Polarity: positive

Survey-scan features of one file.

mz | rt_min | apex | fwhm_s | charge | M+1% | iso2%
519.444 | 17.29 | 3.0e1 | 6 | - | - | -
774.553 | 17.29 | 1.8e1 | 4 | - | - | -
634.863 | 17.30 | 6.4e1 | 15 | - | - | -
673.627 | 17.30 | 5.1e1 | 6 | - | - | -
838.820 | 17.30 | 3.7e1 | 6 | - | - | -
745.495 | 17.30 | 3.0e1 | 4 | - | - | -
733.720 | 17.30 | 2.5e1 | 5 | - | - | -
569.451 | 17.30 | 1.8e1 | 4 | - | - | -
699.634 | 17.31 | 4.4e1 | 5 | - | - | -
639.634 | 17.31 | 4.3e1 | 5 | - | - | -
640.651 | 17.31 | 4.2e1 | 5 | - | - | -
157.078 | 17.31 | 4.1e1 | 9 | - | - | -
599.520 | 17.31 | 3.8e1 | 6 | - | - | -
776.699 | 17.31 | 2.0e1 | 5 | - | - | -
661.619 | 17.32 | 5.8e1 | 3 | - | - | -
508.468 | 17.32 | 5.6e1 | 5 | - | - | -
611.600 | 17.32 | 5.2e1 | 4 | - | - | -
539.512 | 17.32 | 4.7e1 | 3 | - | - | -
691.663 | 17.32 | 4.4e1 | 5 | - | - | -
487.352 | 17.32 | 4.3e1 | 18 | - | - | -
748.724 | 17.32 | 2.8e1 | 4 | - | - | -
974.797 | 17.32 | 2.4e1 | 3 | - | - | -
649.633 | 17.33 | 6.9e1 | 6 | - | - | -
603.546 | 17.33 | 6.3e1 | 4 | - | - | -
702.849 | 17.33 | 5.7e1 | 5 | - | - | -
838.808 | 17.33 | 4.4e1 | 5 | - | - | -
744.714 | 17.33 | 3.9e1 | 7 | - | - | -
598.596 | 17.33 | 3.9e1 | 4 | - | - | -
243.939 | 17.33 | 3.1e1 | 4 | - | - | -
505.434 | 17.33 | 2.5e1 | 4 | - | - | -
103.956 | 17.33 | 2.4e1 | 13 | - | - | -
456.443 | 17.33 | 1.8e1 | 5 | - | - | -
575.503 | 17.34 | 6.0e1 | 4 | - | - | -
584.580 | 17.34 | 5.4e1 | 5 | - | - | -
663.656 | 17.34 | 4.8e1 | 3 | - | - | -
679.664 | 17.34 | 4.4e1 | 4 | - | - | -
527.513 | 17.34 | 3.5e1 | 8 | - | - | -
639.549 | 17.34 | 2.6e1 | 4 | - | - | -
600.538 | 17.34 | 6.0e1 | 6 | - | - | -
539.521 | 17.34 | 5.7e1 | 11 | - | - | -
655.574 | 17.34 | 4.6e1 | 5 | - | - | -
447.898 | 17.34 | 3.0e1 | 5 | - | - | -
772.736 | 17.34 | 2.8e1 | 5 | - | - | -
563.523 | 17.35 | 5.6e1 | 6 | - | - | -
542.558 | 17.35 | 4.1e1 | 6 | - | - | -
443.328 | 17.35 | 3.9e1 | 5 | - | - | -
506.456 | 17.35 | 3.6e1 | 4 | - | - | -
746.737 | 17.35 | 3.1e1 | 4 | - | - | -
544.466 | 17.35 | 3.0e1 | 5 | - | - | -
516.438 | 17.35 | 2.6e1 | 6 | - | - | -
766.695 | 17.35 | 2.4e1 | 5 | - | - | -
143.066 | 17.35 | 2.4e1 | 10 | - | - | -
701.389 | 17.35 | 2.3e1 | 3 | - | - | -
651.650 | 17.36 | 6.2e1 | 6 | - | - | -
634.869 | 17.36 | 5.1e1 | 5 | - | - | -
523.491 | 17.36 | 4.7e1 | 6 | - | - | -
498.489 | 17.36 | 4.6e1 | 8 | - | - | -
685.640 | 17.36 | 2.9e1 | 5 | - | - | -
480.444 | 17.36 | 2.8e1 | 6 | - | - | -
741.677 | 17.36 | 2.4e1 | 6 | - | - | -
877.833 | 17.36 | 2.3e1 | 5 | - | - | -
546.491 | 17.37 | 5.4e1 | 12 | - | - | -
714.665 | 17.37 | 4.9e1 | 7 | - | - | -
561.494 | 17.37 | 4.7e1 | 7 | - | - | -
484.475 | 17.37 | 3.7e1 | 11 | - | - | -
537.905 | 17.37 | 3.1e1 | 4 | - | - | -
393.293 | 17.37 | 2.6e1 | 8 | - | - | -
599.624 | 17.37 | 1.7e1 | 8 | - | - | -
603.549 | 17.38 | 6.9e1 | 7 | - | - | -
661.625 | 17.38 | 6.2e1 | 3 | - | - | -
718.693 | 17.38 | 5.4e1 | 4 | - | - | -
698.641 | 17.38 | 5.3e1 | 17 | - | - | -
555.546 | 17.38 | 4.3e1 | 5 | - | - | -
482.459 | 17.38 | 3.1e1 | 4 | - | - | -
686.186 | 17.38 | 2.4e1 | 5 | - | - | -
659.612 | 17.39 | 6.6e1 | 6 | - | - | -
563.516 | 17.39 | 6.6e1 | 19 | - | - | -
615.542 | 17.39 | 5.2e1 | 6 | - | - | -
413.263 | 17.39 | 5.1e1 | 11 | - | - | -
601.538 | 17.39 | 4.5e1 | 4 | - | - | -
687.642 | 17.39 | 4.4e1 | 6 | - | - | -
599.503 | 17.39 | 4.0e1 | 5 | - | - | -
906.815 | 17.39 | 3.4e1 | 4 | - | - | -
809.827 | 17.39 | 2.5e1 | 5 | - | - | -
673.859 | 17.39 | 2.2e1 | 4 | - | - | -
136.018 | 17.39 | 2.1e1 | 6 | - | - | -
481.444 | 17.39 | 1.9e1 | 7 | - | - | -
663.644 | 17.39 | 6.4e1 | 6 | - | - | -
641.557 | 17.39 | 4.6e1 | 8 | - | - | -
724.648 | 17.39 | 2.7e1 | 6 | - | - | -
974.800 | 17.39 | 2.2e1 | 3 | - | - | -
651.855 | 17.39 | 2.2e1 | 4 | - | - | -
553.541 | 17.40 | 6.1e1 | 6 | - | - | -
691.676 | 17.40 | 5.1e1 | 3 | - | - | -
482.444 | 17.40 | 3.8e1 | 4 | - | - | -
699.228 | 17.40 | 1.8e1 | 6 | - | - | -
522.485 | 17.41 | 6.8e1 | 4 | - | - | -
510.493 | 17.41 | 5.9e1 | 9 | - | - | -
537.505 | 17.41 | 5.0e1 | 12 | - | - | -
720.708 | 17.41 | 4.9e1 | 6 | - | - | -
668.599 | 17.41 | 4.7e1 | 3 | - | - | -
406.330 | 17.41 | 3.6e1 | 7 | - | - | -
597.590 | 17.42 | 5.7e1 | 9 | - | - | -
573.506 | 17.42 | 4.7e1 | 9 | - | - | -
697.626 | 17.42 | 4.4e1 | 4 | - | - | -
708.716 | 17.42 | 4.1e1 | 4 | - | - | -
505.436 | 17.42 | 2.8e1 | 4 | - | - | -
575.378 | 17.42 | 2.4e1 | 4 | - | - | -
583.851 | 17.42 | 2.2e1 | 3 | - | - | -
107.965 | 17.42 | 2.0e1 | 16 | - | - | -
385.288 | 17.42 | 2.0e1 | 3 | - | - | -
706.683 | 17.43 | 5.7e1 | 7 | - | - | -
494.451 | 17.43 | 4.5e1 | 5 | - | - | -
698.197 | 17.43 | 3.5e1 | 8 | - | - | -
688.656 | 17.44 | 6.9e1 | 6 | - | - | -
601.522 | 17.44 | 5.1e1 | 7 | - | - | -
721.570 | 17.44 | 4.1e1 | 4 | - | - | -
511.478 | 17.44 | 3.6e1 | 4 | - | - | -
713.661 | 17.44 | 3.4e1 | 4 | - | - | -
530.832 | 17.44 | 2.7e1 | 2 | - | - | -
1006.725 | 17.44 | 1.9e1 | 3 | - | - | -
583.479 | 17.44 | 1.9e1 | 6 | - | - | -
456.452 | 17.44 | 1.6e1 | 5 | - | - | -
391.284 | 17.44 | 1.6e1 | 3 | - | - | -
469.909 | 17.45 | 4.4e1 | 8 | - | - | -
559.476 | 17.45 | 4.2e1 | 8 | - | - | -
528.526 | 17.45 | 3.9e1 | 6 | - | - | -
507.461 | 17.45 | 2.9e1 | 8 | - | - | -
520.468 | 17.45 | 6.9e1 | 4 | - | - | -
668.611 | 17.45 | 6.7e1 | 6 | - | - | -
657.584 | 17.45 | 6.0e1 | 6 | - | - | -
669.589 | 17.45 | 5.3e1 | 4 | - | - | -
696.625 | 17.45 | 4.7e1 | 6 | - | - | -
612.629 | 17.45 | 4.2e1 | 4 | - | - | -
938.736 | 17.45 | 3.2e1 | 7 | - | - | -
702.662 | 17.46 | 6.7e1 | 10 | - | - | -
673.623 | 17.46 | 5.0e1 | 5 | - | - | -
645.577 | 17.47 | 6.4e1 | 5 | - | - | -
586.518 | 17.47 | 6.3e1 | 7 | - | - | -
561.507 | 17.47 | 4.3e1 | 9 | - | - | -
802.775 | 17.47 | 4.1e1 | 5 | - | - | -
585.599 | 17.47 | 2.9e1 | 6 | - | - | -
695.488 | 17.47 | 2.5e1 | 2 | - | - | -
765.531 | 17.47 | 2.0e1 | 4 | - | - | -
945.803 | 17.47 | 1.7e1 | 6 | - | - | -
684.615 | 17.48 | 6.3e1 | 9 | - | - | -
651.639 | 17.48 | 6.1e1 | 10 | - | - | -
549.511 | 17.48 | 5.6e1 | 3 | - | - | -
734.743 | 17.48 | 4.9e1 | 5 | - | - | -
514.515 | 17.48 | 3.5e1 | 4 | - | - | -
764.503 | 17.48 | 3.3e1 | 3 | - | - | -
447.894 | 17.48 | 2.7e1 | 7 | - | - | -
598.823 | 17.48 | 1.7e1 | 4 | - | - | -
659.596 | 17.49 | 6.8e1 | 12 | - | - | -
700.654 | 17.49 | 5.8e1 | 4 | - | - | -
532.467 | 17.49 | 5.2e1 | 3 | - | - | -
701.645 | 17.49 | 4.0e1 | 6 | - | - | -
494.459 | 17.49 | 4.0e1 | 23 | - | - | -
497.453 | 17.49 | 2.5e1 | 5 | - | - | -
796.751 | 17.49 | 2.5e1 | 4 | - | - | -
687.415 | 17.49 | 2.1e1 | 5 | - | - | -
589.528 | 17.50 | 6.5e1 | 18 | - | - | -
675.637 | 17.50 | 5.6e1 | 9 | - | - | -
686.427 | 17.50 | 4.4e1 | 7 | - | - | -
711.638 | 17.50 | 1.9e1 | 3 | - | - | -
1013.810 | 17.50 | 1.6e1 | 4 | - | - | -
661.614 | 17.50 | 6.6e1 | 7 | - | - | -
716.677 | 17.50 | 6.2e1 | 10 | - | - | -
551.522 | 17.50 | 5.6e1 | 15 | - | - | -
520.476 | 17.50 | 5.2e1 | 10 | - | - | -
743.465 | 17.50 | 2.0e1 | 4 | - | - | -
541.424 | 17.50 | 1.9e1 | 3 | - | - | -
575.514 | 17.51 | 6.3e1 | 24 | - | - | -
643.577 | 17.51 | 6.3e1 | 6 | - | - | -
510.487 | 17.51 | 6.0e1 | 29 | - | - | -
714.663 | 17.51 | 4.6e1 | 8 | - | - | -
721.557 | 17.51 | 4.1e1 | 7 | - | - | -
597.482 | 17.51 | 2.9e1 | 9 | - | - | -
670.601 | 17.52 | 6.4e1 | 7 | - | - | -
508.478 | 17.52 | 6.2e1 | 12 | - | - | -
699.624 | 17.52 | 5.4e1 | 13 | - | - | -
657.596 | 17.52 | 5.1e1 | 4 | - | - | -
585.487 | 17.52 | 3.0e1 | 3 | - | - | -
741.843 | 17.52 | 2.7e1 | 4 | - | - | -
505.429 | 17.52 | 2.4e1 | 5 | - | - | -
839.797 | 17.52 | 1.9e1 | 5 | - | - | -
304.967 | 17.52 | 1.8e1 | 3 | - | - | -
499.504 | 17.52 | 1.6e1 | 4 | - | - | -
909.760 | 17.52 | 1.1e1 | 5 | - | - | -
157.080 | 17.53 | 6.4e1 | 3 | - | - | -
512.506 | 17.53 | 6.0e1 | 29 | - | - | -
613.533 | 17.53 | 5.5e1 | 3 | - | - | -
506.454 | 17.53 | 4.4e1 | 8 | - | - | -
573.491 | 17.53 | 4.3e1 | 4 | - | - | -
736.699 | 17.53 | 3.9e1 | 4 | - | - | -
527.521 | 17.53 | 3.1e1 | 9 | - | - | -
341.256 | 17.53 | 1.8e1 | 5 | - | - | -
631.579 | 17.54 | 6.2e1 | 9 | - | - | -
560.509 | 17.54 | 5.9e1 | 4 | - | - | -
600.543 | 17.54 | 5.7e1 | 10 | - | - | -
583.586 | 17.54 | 5.2e1 | 5 | - | - | -
639.656 | 17.54 | 4.8e1 | 11 | - | - | -
569.572 | 17.54 | 4.7e1 | 6 | - | - | -
671.601 | 17.54 | 4.6e1 | 3 | - | - | -
705.690 | 17.54 | 3.5e1 | 5 | - | - | -
643.566 | 17.55 | 6.1e1 | 6 | - | - | -
629.565 | 17.55 | 5.4e1 | 9 | - | - | -
547.486 | 17.55 | 4.5e1 | 17 | - | - | -
720.710 | 17.55 | 4.0e1 | 3 | - | - | -
569.563 | 17.55 | 3.9e1 | 8 | - | - | -
766.690 | 17.55 | 2.2e1 | 4 | - | - | -
651.838 | 17.55 | 1.9e1 | 7 | - | - | -
819.748 | 17.55 | 1.8e1 | 5 | - | - | -
534.494 | 17.56 | 6.5e1 | 10 | 1 | 51 | -
730.686 | 17.56 | 5.1e1 | 10 | - | - | -
496.473 | 17.56 | 5.0e1 | 9 | - | - | -
625.627 | 17.56 | 4.9e1 | 4 | - | - | -
129.985 | 17.56 | 4.4e1 | 15 | - | - | -
498.488 | 17.56 | 4.3e1 | 6 | - | - | -
484.477 | 17.56 | 3.7e1 | 9 | - | - | -
764.503 | 17.56 | 2.5e1 | 3 | - | - | -
338.327 | 17.56 | 2.1e1 | 3 | - | - | -
422.333 | 17.57 | 2.5e1 | 3 | - | - | -
454.432 | 17.57 | 1.5e1 | 4 | - | - | -
496.480 | 17.58 | 3.7e1 | 5 | - | - | -
611.492 | 17.58 | 3.1e1 | 9 | - | - | -
519.446 | 17.58 | 2.5e1 | 5 | - | - | -
399.298 | 17.58 | 1.9e1 | 5 | - | - | -
466.428 | 17.58 | 1.9e1 | 4 | - | - | -
440.409 | 17.58 | 1.4e1 | 4 | - | - | -
631.564 | 17.59 | 6.7e1 | 5 | - | - | -
617.570 | 17.59 | 6.5e1 | 4 | - | - | -
100.110 | 17.59 | 6.4e1 | 5 | - | - | -
726.673 | 17.59 | 3.4e1 | 6 | - | - | -
740.671 | 17.59 | 2.9e1 | 6 | - | - | -
243.935 | 17.59 | 2.9e1 | 8 | - | - | -
707.578 | 17.59 | 2.8e1 | 5 | - | - | -
421.325 | 17.60 | 5.0e1 | 5 | - | - | -
1006.757 | 17.60 | 2.7e1 | 6 | - | - | -
326.867 | 17.60 | 2.6e1 | 8 | - | - | -
500.500 | 17.60 | 2.2e1 | 4 | - | - | -
641.575 | 17.61 | 4.6e1 | 3 | - | - | -
583.576 | 17.61 | 4.4e1 | 3 | - | - | -
406.327 | 17.61 | 3.5e1 | 7 | - | - | -
679.677 | 17.61 | 2.9e1 | 4 | - | - | -
128.141 | 17.61 | 1.9e1 | 2 | - | - | -
762.761 | 17.61 | 1.5e1 | 4 | - | - | -
563.523 | 17.61 | 5.2e1 | 8 | - | - | -
584.598 | 17.61 | 4.5e1 | 3 | - | - | -
102.124 | 17.61 | 4.5e1 | 4 | - | - | -
531.376 | 17.61 | 2.5e1 | 4 | - | - | -
483.441 | 17.61 | 2.3e1 | 6 | - | - | -
583.472 | 17.61 | 2.1e1 | 4 | - | - | -
413.264 | 17.62 | 5.5e1 | 9 | - | - | -
157.080 | 17.62 | 5.3e1 | 13 | - | - | -
675.624 | 17.62 | 4.5e1 | 3 | - | - | -
687.625 | 17.62 | 3.9e1 | 8 | - | - | -
570.587 | 17.62 | 3.3e1 | 8 | - | - | -
401.931 | 17.62 | 3.0e1 | 28 | - | - | -
782.711 | 17.62 | 2.5e1 | 5 | - | - | -
747.712 | 17.62 | 2.1e1 | 4 | - | - | -
734.759 | 17.63 | 6.9e1 | 6 | - | - | -
469.914 | 17.63 | 5.2e1 | 15 | - | - | -
530.836 | 17.63 | 2.8e1 | 8 | - | - | -
1382.702 | 17.63 | 2.8e1 | 7 | - | - | -
1113.709 | 17.63 | 1.5e1 | 5 | - | - | -
690.664 | 17.64 | 6.5e1 | 5 | - | - | -
1178.756 | 17.64 | 5.3e1 | 10 | - | - | -
671.608 | 17.64 | 5.1e1 | 7 | - | - | -
870.778 | 17.64 | 3.9e1 | 4 | - | - | -
555.555 | 17.64 | 3.7e1 | 6 | - | - | -
544.477 | 17.64 | 3.6e1 | 5 | - | - | -
1450.674 | 17.64 | 3.3e1 | 5 | - | - | -
447.895 | 17.64 | 3.0e1 | 9 | - | - | -
498.479 | 17.64 | 2.9e1 | 4 | - | - | -
923.776 | 17.64 | 2.8e1 | 5 | - | - | -
1149.772 | 17.64 | 2.6e1 | 3 | - | - | -
1217.735 | 17.64 | 2.2e1 | 5 | - | - | -
680.671 | 17.65 | 5.4e1 | 4 | - | - | -
741.864 | 17.65 | 5.0e1 | 10 | - | - | -
673.873 | 17.65 | 4.2e1 | 11 | - | - | -
1074.713 | 17.65 | 3.9e1 | 4 | - | - | -
1314.726 | 17.65 | 3.7e1 | 6 | - | - | -
657.587 | 17.66 | 5.1e1 | 4 | - | - | -
677.660 | 17.66 | 4.9e1 | 5 | - | - | -
938.738 | 17.66 | 4.4e1 | 4 | - | - | -
1246.731 | 17.66 | 4.3e1 | 5 | - | - | -
520.481 | 17.66 | 3.5e1 | 4 | - | - | -
541.542 | 17.66 | 3.1e1 | 5 | - | - | -
507.456 | 17.66 | 2.8e1 | 5 | - | - | -
612.640 | 17.66 | 2.8e1 | 5 | - | - | -
553.541 | 17.67 | 6.1e1 | 7 | - | - | -
721.570 | 17.67 | 5.2e1 | 12 | - | - | -
586.525 | 17.67 | 5.0e1 | 4 | - | - | -
809.835 | 17.67 | 4.1e1 | 8 | - | - | -
1210.679 | 17.67 | 3.3e1 | 8 | - | - | -
651.855 | 17.67 | 2.7e1 | 5 | - | - | -
855.808 | 17.67 | 2.6e1 | 8 | - | - | -
542.464 | 17.67 | 2.3e1 | 4 | - | - | -
1414.670 | 17.67 | 2.2e1 | 6 | - | - | -
732.698 | 17.67 | 4.4e1 | 8 | - | - | -
695.650 | 17.67 | 4.1e1 | 3 | - | - | -
558.488 | 17.67 | 3.6e1 | 5 | - | - | -
629.559 | 17.68 | 6.2e1 | 9 | - | - | -
686.647 | 17.68 | 5.8e1 | 4 | - | - | -
945.807 | 17.68 | 3.4e1 | 4 | - | - | -
514.523 | 17.68 | 2.4e1 | 5 | - | - | -
691.663 | 17.69 | 6.1e1 | 3 | - | - | -
665.651 | 17.69 | 5.1e1 | 3 | - | - | -
573.507 | 17.69 | 4.3e1 | 4 | - | - | -
583.591 | 17.69 | 4.1e1 | 8 | - | - | -
1142.696 | 17.69 | 3.7e1 | 5 | - | - | -
447.901 | 17.69 | 3.0e1 | 3 | - | - | -
991.790 | 17.69 | 2.5e1 | 6 | - | - | -
672.634 | 17.70 | 6.5e1 | 4 | - | - | -
561.502 | 17.70 | 4.9e1 | 5 | - | - | -
572.505 | 17.70 | 4.9e1 | 8 | - | - | -
530.452 | 17.70 | 3.0e1 | 5 | - | - | -
663.434 | 17.70 | 2.4e1 | 7 | - | - | -
393.291 | 17.70 | 1.9e1 | 7 | - | - | -
526.516 | 17.71 | 6.6e1 | 8 | - | - | -
537.499 | 17.71 | 5.8e1 | 7 | - | - | -
589.529 | 17.71 | 5.8e1 | 7 | - | - | -
559.476 | 17.71 | 4.3e1 | 11 | - | - | -
740.679 | 17.71 | 3.1e1 | 4 | - | - | -
543.454 | 17.71 | 2.0e1 | 5 | - | - | -
887.766 | 17.71 | 1.6e1 | 4 | - | - | -
679.662 | 17.72 | 5.5e1 | 7 | - | - | -
974.794 | 17.72 | 5.1e1 | 4 | - | - | -
701.654 | 17.72 | 4.9e1 | 4 | - | - | -
539.529 | 17.72 | 4.6e1 | 4 | - | - | -
513.512 | 17.72 | 2.0e1 | 4 | - | - | -
670.615 | 17.72 | 6.5e1 | 8 | - | - | -
716.678 | 17.72 | 5.5e1 | 10 | - | - | -
549.503 | 17.72 | 5.3e1 | 5 | - | - | -
802.761 | 17.72 | 4.0e1 | 6 | - | - | -
547.484 | 17.72 | 3.9e1 | 8 | - | - | -
598.518 | 17.72 | 3.8e1 | 5 | - | - | -
406.321 | 17.72 | 3.8e1 | 9 | - | - | -
495.448 | 17.72 | 2.5e1 | 4 | - | - | -
478.438 | 17.72 | 2.3e1 | 3 | - | - | -
486.505 | 17.72 | 1.8e1 | 6 | - | - | -
680.684 | 17.73 | 5.5e1 | 4 | - | - | -
496.470 | 17.73 | 4.6e1 | 8 | - | - | -
542.542 | 17.73 | 4.1e1 | 8 | - | - | -
585.494 | 17.73 | 3.8e1 | 7 | - | - | -
735.759 | 17.73 | 3.6e1 | 4 | - | - | -
533.466 | 17.73 | 3.4e1 | 4 | - | - | -
482.470 | 17.73 | 2.7e1 | 3 | - | - | -
537.896 | 17.73 | 2.6e1 | 5 | - | - | -
565.536 | 17.74 | 6.9e1 | 9 | - | - | -
115.082 | 17.74 | 5.8e1 | 17 | - | - | -
549.493 | 17.74 | 5.4e1 | 4 | - | - | -
669.590 | 17.74 | 4.7e1 | 6 | - | - | -
570.580 | 17.74 | 4.6e1 | 4 | - | - | -
708.714 | 17.74 | 4.0e1 | 3 | - | - | -
498.485 | 17.74 | 3.9e1 | 6 | - | - | -
505.437 | 17.74 | 3.1e1 | 4 | - | - | -
511.484 | 17.74 | 2.9e1 | 4 | - | - | -
938.743 | 17.74 | 2.9e1 | 4 | - | - | -
531.433 | 17.74 | 2.8e1 | 6 | - | - | -
688.650 | 17.75 | 6.8e1 | 4 | - | - | -
700.649 | 17.75 | 6.4e1 | 15 | - | - | -
615.542 | 17.75 | 6.0e1 | 18 | - | - | -
563.504 | 17.75 | 5.3e1 | 4 | - | - | -
421.326 | 17.75 | 4.2e1 | 5 | - | - | -
1246.722 | 17.75 | 2.0e1 | 4 | - | - | -
642.574 | 17.76 | 6.9e1 | 4 | - | - | -
614.536 | 17.76 | 6.7e1 | 3 | - | - | -
553.531 | 17.76 | 6.0e1 | 4 | - | - | -
539.511 | 17.76 | 5.4e1 | 4 | - | - | -
600.531 | 17.76 | 5.2e1 | 4 | - | - | -
532.472 | 17.76 | 5.1e1 | 8 | - | - | -
545.459 | 17.76 | 3.4e1 | 7 | - | - | -
803.776 | 17.76 | 2.7e1 | 6 | - | - | -
742.690 | 17.76 | 2.5e1 | 3 | - | - | -
668.597 | 17.77 | 6.1e1 | 4 | - | - | -
561.488 | 17.77 | 5.3e1 | 10 | - | - | -
720.724 | 17.77 | 4.7e1 | 4 | - | - | -
627.548 | 17.77 | 3.9e1 | 3 | - | - | -
555.555 | 17.77 | 3.7e1 | 5 | - | - | -
480.442 | 17.77 | 2.7e1 | 4 | - | - | -
686.446 | 17.77 | 2.1e1 | 6 | - | - | -
725.643 | 17.77 | 2.0e1 | 5 | - | - | -
672.622 | 17.78 | 6.8e1 | 5 | - | - | -
601.527 | 17.78 | 5.5e1 | 6 | - | - | -
683.611 | 17.78 | 5.2e1 | 5 | - | - | -
756.722 | 17.78 | 2.5e1 | 5 | - | - | -
628.563 | 17.78 | 6.8e1 | 7 | - | - | -
686.634 | 17.78 | 6.7e1 | 12 | - | - | -
675.625 | 17.78 | 6.4e1 | 4 | - | - | -
684.625 | 17.78 | 5.0e1 | 12 | - | - | -
508.475 | 17.78 | 4.5e1 | 7 | - | - | -
512.508 | 17.78 | 4.3e1 | 4 | - | - | -
709.623 | 17.78 | 4.2e1 | 4 | - | - | -
484.477 | 17.78 | 3.3e1 | 3 | - | - | -
509.476 | 17.78 | 3.1e1 | 8 | - | - | -
115.085 | 17.79 | 5.7e1 | 11 | - | - | -
641.559 | 17.79 | 4.0e1 | 4 | - | - | -
737.609 | 17.80 | 2.4e1 | 4 | - | - | -
